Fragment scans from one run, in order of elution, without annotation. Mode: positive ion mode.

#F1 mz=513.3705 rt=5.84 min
mz:81.026 int:39,
mz:115.108 int:64,
mz:117.088 int:23,
mz:173.152 int:100,
mz:185.134 int:34,
mz:214.155 int:39,
mz:231.195 int:20,
mz:233.177 int:26,
mz:289.241 int:15,
mz:371.241 int:17

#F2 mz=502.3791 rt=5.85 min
mz:99.077 int:12,
mz:115.109 int:40,
mz:117.086 int:100,
mz:173.151 int:41,
mz:175.130 int:59,
mz:233.176 int:14,
mz:427.328 int:11,
mz:499.342 int:13,
mz:499.380 int:19,
mz:500.401 int:13

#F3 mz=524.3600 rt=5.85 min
mz:115.104 int:2,
mz:117.086 int:2,
mz:149.056 int:2,
mz:214.151 int:2,
mz:481.371 int:3,
mz:521.358 int:3,
mz:521.383 int:3,
mz:522.601 int:26,
mz:522.646 int:2,
mz:524.361 int:100

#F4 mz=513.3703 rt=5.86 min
mz:81.025 int:77,
mz:115.107 int:87,
mz:117.088 int:28,
mz:173.152 int:100,
mz:175.130 int:31,
mz:185.134 int:42,
mz:214.157 int:37,
mz:231.195 int:71,
mz:233.174 int:24,
mz:511.388 int:20

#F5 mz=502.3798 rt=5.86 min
mz:115.108 int:23,
mz:117.086 int:100,
mz:118.090 int:13,
mz:173.151 int:51,
mz:175.131 int:47,
mz:233.175 int:22,
mz:427.342 int:20,
mz:439.359 int:15,
mz:461.335 int:22,
mz:499.394 int:26

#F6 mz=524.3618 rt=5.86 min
mz:81.025 int:1,
mz:185.135 int:2,
mz:186.139 int:1,
mz:214.152 int:1,
mz:295.230 int:2,
mz:299.195 int:1,
mz:521.396 int:2,
mz:522.387 int:2,
mz:522.599 int:14,
mz:524.360 int:100

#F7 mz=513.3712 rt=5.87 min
mz:81.026 int:59,
mz:115.108 int:78,
mz:117.086 int:33,
mz:173.153 int:100,
mz:185.131 int:47,
mz:214.154 int:84,
mz:231.196 int:30,
mz:233.178 int:26,
mz:369.264 int:29,
mz:511.401 int:41

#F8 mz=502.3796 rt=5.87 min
mz:101.091 int:16,
mz:115.070 int:14,
mz:115.107 int:41,
mz:117.087 int:100,
mz:173.153 int:22,
mz:175.128 int:50,
mz:233.175 int:20,
mz:427.339 int:22,
mz:462.338 int:15,
mz:499.373 int:19

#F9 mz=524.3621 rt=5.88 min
mz:99.043 int:1,
mz:109.092 int:2,
mz:133.083 int:2,
mz:151.107 int:2,
mz:295.234 int:3,
mz:507.393 int:2,
mz:521.378 int:2,
mz:521.416 int:2,
mz:522.600 int:24,
mz:524.362 int:100

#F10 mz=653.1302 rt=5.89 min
mz:108.080 int:13,
mz:117.086 int:13,
mz:137.103 int:13,
mz:166.126 int:8,
mz:175.131 int:10,
mz:195.803 int:8,
mz:233.176 int:8,
mz:337.105 int:100,
mz:338.108 int:21,
mz:563.378 int:7

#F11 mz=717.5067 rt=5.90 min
mz:117.086 int:48,
mz:175.131 int:49,
mz:186.125 int:40,
mz:215.143 int:49,
mz:244.165 int:78,
mz:302.206 int:48,
mz:621.417 int:30,
mz:714.513 int:31,
mz:715.532 int:100,
mz:717.496 int:33

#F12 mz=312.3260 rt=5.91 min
mz:149.057 int:13,
mz:161.094 int:5,
mz:167.040 int:2,
mz:184.177 int:2,
mz:278.174 int:2,
mz:295.221 int:2,
mz:310.243 int:2,
mz:310.276 int:3,
mz:310.347 int:4,
mz:312.327 int:100

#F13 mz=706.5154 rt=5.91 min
mz:108.081 int:49,
mz:117.087 int:90,
mz:137.104 int:50,
mz:175.130 int:96,
mz:204.153 int:58,
mz:233.175 int:83,
mz:337.104 int:78,
mz:365.135 int:100,
mz:702.955 int:82,
mz:703.461 int:59

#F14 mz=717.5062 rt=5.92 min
mz:117.087 int:63,
mz:175.131 int:51,
mz:186.120 int:100,
mz:215.144 int:96,
mz:244.165 int:56,
mz:273.185 int:43,
mz:389.252 int:43,
mz:505.339 int:53,
mz:715.533 int:81,
mz:717.515 int:56

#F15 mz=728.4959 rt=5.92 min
mz:215.143 int:3,
mz:337.105 int:26,
mz:338.109 int:6,
mz:724.965 int:6,
mz:725.415 int:4,
mz:725.461 int:3,
mz:725.556 int:10,
mz:726.014 int:3,
mz:726.554 int:7,
mz:728.497 int:100

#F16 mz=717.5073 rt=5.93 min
mz:115.072 int:40,
mz:117.086 int:84,
mz:175.133 int:40,
mz:186.124 int:56,
mz:215.145 int:65,
mz:244.166 int:47,
mz:273.186 int:64,
mz:447.295 int:44,
mz:621.420 int:45,
mz:715.533 int:100

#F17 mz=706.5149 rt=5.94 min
mz:108.082 int:69,
mz:115.073 int:46,
mz:117.087 int:85,
mz:137.104 int:61,
mz:166.125 int:34,
mz:175.132 int:100,
mz:233.172 int:63,
mz:365.137 int:56,
mz:702.954 int:40,
mz:703.462 int:43

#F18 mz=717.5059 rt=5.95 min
mz:117.087 int:67,
mz:175.132 int:55,
mz:186.123 int:79,
mz:215.141 int:48,
mz:244.166 int:48,
mz:273.188 int:33,
mz:447.294 int:58,
mz:505.338 int:36,
mz:563.380 int:36,
mz:715.529 int:100

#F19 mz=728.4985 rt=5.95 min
mz:244.159 int:2,
mz:337.107 int:2,
mz:415.366 int:2,
mz:563.374 int:3,
mz:724.969 int:4,
mz:725.548 int:7,
mz:726.006 int:2,
mz:726.514 int:4,
mz:726.549 int:5,
mz:728.499 int:100

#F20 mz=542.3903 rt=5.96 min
mz:81.024 int:49,
mz:101.091 int:27,
mz:115.109 int:100,
mz:117.086 int:60,
mz:173.151 int:86,
mz:185.133 int:74,
mz:214.152 int:63,
mz:243.176 int:26,
mz:539.415 int:33,
mz:540.436 int:23

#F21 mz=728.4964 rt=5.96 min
mz:117.087 int:3,
mz:215.147 int:2,
mz:725.485 int:2,
mz:725.550 int:8,
mz:726.004 int:2,
mz:726.472 int:3,
mz:726.525 int:4,
mz:726.566 int:2,
mz:726.978 int:2,
mz:728.496 int:100

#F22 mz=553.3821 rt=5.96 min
mz:95.077 int:2,
mz:295.225 int:2,
mz:471.364 int:34,
mz:472.367 int:10,
mz:473.377 int:2,
mz:550.551 int:2,
mz:550.628 int:41,
mz:551.311 int:2,
mz:551.634 int:23,
mz:553.381 int:100

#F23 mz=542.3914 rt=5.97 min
mz:81.026 int:40,
mz:115.108 int:52,
mz:117.088 int:41,
mz:173.150 int:100,
mz:175.130 int:33,
mz:185.132 int:60,
mz:214.155 int:56,
mz:231.194 int:30,
mz:233.175 int:19,
mz:539.428 int:20

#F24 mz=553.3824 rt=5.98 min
mz:117.085 int:1,
mz:157.125 int:1,
mz:214.156 int:1,
mz:471.367 int:22,
mz:472.372 int:7,
mz:473.378 int:1,
mz:550.630 int:26,
mz:551.411 int:2,
mz:551.633 int:13,
mz:553.382 int:100

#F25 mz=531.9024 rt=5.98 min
mz:99.075 int:11,
mz:115.107 int:55,
mz:117.088 int:100,
mz:173.152 int:24,
mz:175.132 int:40,
mz:233.176 int:19,
mz:239.148 int:12,
mz:291.219 int:12,
mz:349.264 int:13,
mz:449.385 int:17

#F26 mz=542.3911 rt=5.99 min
mz:81.025 int:33,
mz:115.106 int:83,
mz:117.087 int:25,
mz:173.152 int:100,
mz:175.129 int:22,
mz:185.132 int:36,
mz:214.154 int:39,
mz:233.173 int:14,
mz:243.180 int:17,
mz:429.277 int:14

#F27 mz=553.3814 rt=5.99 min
mz:173.152 int:1,
mz:214.153 int:2,
mz:272.198 int:1,
mz:471.368 int:31,
mz:472.371 int:6,
mz:550.628 int:25,
mz:551.405 int:1,
mz:551.437 int:2,
mz:551.631 int:13,
mz:553.383 int:100

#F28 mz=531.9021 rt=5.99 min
mz:115.073 int:7,
mz:115.107 int:37,
mz:117.086 int:100,
mz:173.151 int:36,
mz:175.131 int:49,
mz:176.132 int:10,
mz:233.173 int:18,
mz:239.142 int:10,
mz:291.212 int:9,
mz:449.381 int:17

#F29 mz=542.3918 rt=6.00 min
mz:81.025 int:53,
mz:115.109 int:55,
mz:117.087 int:22,
mz:173.152 int:100,
mz:175.129 int:18,
mz:185.133 int:66,
mz:214.152 int:39,
mz:231.192 int:24,
mz:243.176 int:23,
mz:371.237 int:16

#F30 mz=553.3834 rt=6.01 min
mz:115.106 int:2,
mz:272.193 int:1,
mz:471.364 int:37,
mz:472.372 int:11,
mz:473.368 int:2,
mz:550.420 int:1,
mz:550.630 int:41,
mz:551.444 int:2,
mz:551.632 int:15,
mz:553.382 int:100

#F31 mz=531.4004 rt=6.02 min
mz:99.076 int:12,
mz:108.081 int:13,
mz:115.071 int:19,
mz:115.107 int:46,
mz:117.087 int:100,
mz:118.088 int:14,
mz:173.150 int:51,
mz:175.131 int:64,
mz:233.179 int:16,
mz:449.383 int:43

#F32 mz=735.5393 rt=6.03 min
mz:117.087 int:68,
mz:166.128 int:45,
mz:175.131 int:84,
mz:204.153 int:54,
mz:233.173 int:100,
mz:262.192 int:46,
mz:291.212 int:42,
mz:337.106 int:59,
mz:732.554 int:33,
mz:733.526 int:54

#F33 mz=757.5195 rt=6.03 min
mz:115.072 int:4,
mz:117.088 int:5,
mz:175.133 int:4,
mz:281.249 int:4,
mz:753.504 int:4,
mz:753.581 int:4,
mz:754.491 int:10,
mz:754.538 int:5,
mz:755.564 int:27,
mz:757.519 int:100

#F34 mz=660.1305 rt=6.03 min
mz:117.087 int:17,
mz:215.143 int:19,
mz:409.269 int:14,
mz:438.285 int:16,
mz:447.294 int:19,
mz:467.815 int:18,
mz:525.352 int:17,
mz:657.493 int:100,
mz:658.425 int:16,
mz:658.501 int:60

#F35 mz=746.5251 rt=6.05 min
mz:175.133 int:87,
mz:186.123 int:100,
mz:215.143 int:81,
mz:244.165 int:81,
mz:302.713 int:60,
mz:389.253 int:49,
mz:447.298 int:57,
mz:563.379 int:54,
mz:679.454 int:49,
mz:743.561 int:80

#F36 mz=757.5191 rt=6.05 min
mz:117.090 int:3,
mz:175.132 int:4,
mz:186.124 int:4,
mz:457.321 int:3,
mz:753.510 int:3,
mz:754.499 int:4,
mz:754.545 int:5,
mz:755.041 int:5,
mz:755.567 int:16,
mz:757.519 int:100

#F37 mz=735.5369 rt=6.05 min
mz:101.093 int:25,
mz:108.083 int:72,
mz:115.073 int:31,
mz:117.087 int:76,
mz:166.127 int:52,
mz:175.131 int:66,
mz:204.153 int:53,
mz:233.174 int:100,
mz:291.215 int:32,
mz:732.566 int:29

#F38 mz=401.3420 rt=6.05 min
mz:135.112 int:10,
mz:163.079 int:4,
mz:177.166 int:5,
mz:191.180 int:4,
mz:275.276 int:23,
mz:377.994 int:5,
mz:387.006 int:5,
mz:399.307 int:54,
mz:399.359 int:6,
mz:401.345 int:100

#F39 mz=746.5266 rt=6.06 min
mz:117.087 int:53,
mz:175.130 int:39,
mz:186.121 int:100,
mz:215.145 int:74,
mz:244.166 int:76,
mz:273.187 int:73,
mz:302.210 int:46,
mz:331.227 int:30,
mz:389.253 int:33,
mz:447.290 int:35

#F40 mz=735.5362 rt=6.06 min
mz:108.082 int:28,
mz:117.087 int:47,
mz:137.102 int:43,
mz:157.121 int:25,
mz:166.125 int:31,
mz:175.131 int:100,
mz:204.153 int:55,
mz:233.175 int:77,
mz:262.192 int:24,
mz:291.218 int:32

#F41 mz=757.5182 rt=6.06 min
mz:117.087 int:3,
mz:215.145 int:2,
mz:233.176 int:2,
mz:389.259 int:3,
mz:457.329 int:1,
mz:753.515 int:2,
mz:754.503 int:2,
mz:755.560 int:9,
mz:756.006 int:2,
mz:757.517 int:100

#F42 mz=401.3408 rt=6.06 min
mz:115.963 int:11,
mz:163.078 int:29,
mz:199.069 int:13,
mz:275.272 int:22,
mz:369.000 int:13,
mz:379.001 int:13,
mz:388.019 int:9,
mz:399.308 int:100,
mz:399.357 int:16,
mz:401.345 int:58

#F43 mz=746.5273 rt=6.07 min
mz:117.087 int:48,
mz:157.102 int:29,
mz:175.133 int:41,
mz:186.122 int:100,
mz:215.143 int:68,
mz:244.165 int:72,
mz:273.188 int:63,
mz:302.208 int:47,
mz:331.229 int:29,
mz:447.293 int:35

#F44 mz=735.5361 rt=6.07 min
mz:108.081 int:59,
mz:115.072 int:31,
mz:117.086 int:88,
mz:137.104 int:66,
mz:166.126 int:59,
mz:175.131 int:100,
mz:204.155 int:57,
mz:233.174 int:93,
mz:262.194 int:33,
mz:291.216 int:53

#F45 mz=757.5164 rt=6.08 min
mz:117.089 int:1,
mz:175.125 int:1,
mz:331.231 int:2,
mz:337.105 int:2,
mz:447.291 int:2,
mz:754.485 int:3,
mz:754.532 int:3,
mz:755.041 int:4,
mz:755.547 int:5,
mz:757.516 int:100

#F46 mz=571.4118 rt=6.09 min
mz:81.024 int:35,
mz:115.108 int:34,
mz:117.088 int:29,
mz:173.151 int:100,
mz:185.132 int:46,
mz:214.156 int:53,
mz:243.171 int:24,
mz:429.288 int:21,
mz:493.408 int:40,
mz:569.438 int:67

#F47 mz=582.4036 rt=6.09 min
mz:165.126 int:1,
mz:173.153 int:2,
mz:177.120 int:2,
mz:277.216 int:2,
mz:503.359 int:1,
mz:558.017 int:2,
mz:579.425 int:4,
mz:579.926 int:2,
mz:580.449 int:4,
mz:582.406 int:100

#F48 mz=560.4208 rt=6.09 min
mz:101.091 int:19,
mz:115.069 int:21,
mz:115.106 int:53,
mz:117.086 int:100,
mz:173.151 int:47,
mz:175.132 int:61,
mz:233.171 int:23,
mz:297.245 int:13,
mz:557.437 int:23,
mz:558.441 int:30

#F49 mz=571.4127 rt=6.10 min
mz:81.025 int:35,
mz:115.108 int:40,
mz:117.087 int:20,
mz:173.151 int:100,
mz:175.130 int:18,
mz:185.134 int:25,
mz:214.155 int:53,
mz:231.196 int:45,
mz:243.174 int:30,
mz:569.438 int:36

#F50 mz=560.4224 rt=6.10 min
mz:115.108 int:34,
mz:117.087 int:100,
mz:166.127 int:6,
mz:173.153 int:28,
mz:174.149 int:7,
mz:175.131 int:21,
mz:231.192 int:8,
mz:233.174 int:16,
mz:234.178 int:6,
mz:558.395 int:7

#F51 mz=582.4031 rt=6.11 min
mz:115.106 int:2,
mz:173.154 int:2,
mz:185.133 int:1,
mz:243.179 int:1,
mz:272.196 int:2,
mz:558.019 int:1,
mz:579.929 int:2,
mz:580.363 int:1,
mz:580.428 int:1,
mz:582.403 int:100

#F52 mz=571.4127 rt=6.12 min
mz:81.026 int:51,
mz:115.107 int:90,
mz:117.086 int:23,
mz:173.151 int:100,
mz:185.132 int:58,
mz:214.154 int:69,
mz:231.192 int:36,
mz:233.173 int:18,
mz:243.179 int:23,
mz:569.437 int:44

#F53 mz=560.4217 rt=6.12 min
mz:99.074 int:6,
mz:101.091 int:12,
mz:115.108 int:38,
mz:117.087 int:100,
mz:118.088 int:9,
mz:173.151 int:36,
mz:175.130 int:47,
mz:176.133 int:6,
mz:203.164 int:6,
mz:233.175 int:15

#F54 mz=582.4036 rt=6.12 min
mz:173.152 int:2,
mz:185.133 int:1,
mz:214.155 int:1,
mz:217.098 int:1,
mz:243.176 int:1,
mz:272.196 int:1,
mz:579.390 int:1,
mz:579.664 int:1,
mz:580.417 int:2,
mz:582.403 int:100

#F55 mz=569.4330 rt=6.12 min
mz:81.025 int:43,
mz:101.093 int:14,
mz:115.108 int:59,
mz:117.085 int:29,
mz:173.152 int:100,
mz:185.133 int:50,
mz:214.152 int:48,
mz:231.195 int:28,
mz:243.177 int:24,
mz:569.438 int:32

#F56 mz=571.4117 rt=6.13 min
mz:81.026 int:73,
mz:115.108 int:75,
mz:117.087 int:43,
mz:173.152 int:100,
mz:174.156 int:24,
mz:185.134 int:72,
mz:214.155 int:90,
mz:231.196 int:35,
mz:243.173 int:29,
mz:569.438 int:49

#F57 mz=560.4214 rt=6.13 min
mz:99.074 int:13,
mz:101.092 int:22,
mz:115.071 int:9,
mz:115.109 int:100,
mz:117.087 int:100,
mz:173.150 int:50,
mz:175.130 int:80,
mz:233.174 int:42,
mz:291.213 int:16,
mz:560.420 int:14

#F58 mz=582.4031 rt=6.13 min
mz:115.106 int:1,
mz:173.152 int:1,
mz:214.147 int:1,
mz:231.193 int:1,
mz:267.121 int:1,
mz:371.249 int:1,
mz:579.427 int:1,
mz:579.664 int:1,
mz:580.428 int:1,
mz:582.402 int:100

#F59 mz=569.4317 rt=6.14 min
mz:81.025 int:46,
mz:115.108 int:67,
mz:117.088 int:38,
mz:173.150 int:100,
mz:175.131 int:27,
mz:185.133 int:65,
mz:214.154 int:78,
mz:231.195 int:35,
mz:243.176 int:20,
mz:289.241 int:22

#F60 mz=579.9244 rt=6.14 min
mz:173.152 int:55,
mz:214.155 int:72,
mz:231.192 int:55,
mz:265.253 int:78,
mz:277.217 int:100,
mz:278.227 int:58,
mz:295.228 int:75,
mz:560.502 int:85,
mz:577.391 int:78,
mz:579.921 int:57

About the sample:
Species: Homo sapiens
Mass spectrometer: maXis
Study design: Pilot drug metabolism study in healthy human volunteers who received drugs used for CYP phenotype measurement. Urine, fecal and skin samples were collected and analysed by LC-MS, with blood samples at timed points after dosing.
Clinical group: healthy
Material: skin
Data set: DrugMetabolism
